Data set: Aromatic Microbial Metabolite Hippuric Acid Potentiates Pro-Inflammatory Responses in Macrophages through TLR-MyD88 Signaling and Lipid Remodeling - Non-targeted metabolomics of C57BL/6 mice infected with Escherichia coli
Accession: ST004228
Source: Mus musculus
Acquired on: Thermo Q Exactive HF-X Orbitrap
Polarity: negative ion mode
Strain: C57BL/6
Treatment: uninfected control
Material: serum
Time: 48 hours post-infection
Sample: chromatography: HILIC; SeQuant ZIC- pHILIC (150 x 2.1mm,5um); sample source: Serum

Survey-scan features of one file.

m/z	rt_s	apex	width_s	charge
126.068	166	1.2e6	4	-
79.957	166	1.1e6	6	-
619.290	166	1.1e6	20	-
423.275	166	1.0e6	4	-
203.002	166	9.7e5	4	-
697.384	166	9.7e5	4	-
414.236	166	9.6e5	4	-
113.024	166	9.2e5	7	-
215.092	166	8.6e5	8	-
223.134	166	7.5e5	9	-
353.034	166	7.3e5	10	-
381.228	166	6.8e5	4	-
128.035	166	6.5e5	8	-
530.280	166	4.9e5	4	-
241.145	166	4.6e5	10	-
598.374	166	3.6e5	37	-
162.023	166	3.4e5	7	-
139.085	166	3.1e5	27	-
78.959	167	2.7e6	15	-
241.093	167	2.6e6	4	-
142.051	167	2.6e6	4	-
116.050	167	2.1e6	4	-
214.084	167	1.8e6	7	2
345.138	167	1.5e6	4	-
229.119	167	1.4e6	3	-
220.147	167	8.1e5	321	-
521.345	167	6.6e5	41	-
578.311	167	6.3e5	22	-
212.904	167	5.4e5	8	-
211.106	167	4.6e5	10	-
261.098	167	4.1e5	4	-
166.051	167	3.6e5	21	-
520.332	167	2.8e5	25	-
447.288	167	2.7e5	18	-
868.571	167	2.6e5	8	-
321.147	168	4.3e6	6	1
213.002	168	4.2e6	7	-
175.075	168	2.9e6	4	-
241.083	168	2.5e6	4	-
79.957	168	2.1e6	3	-
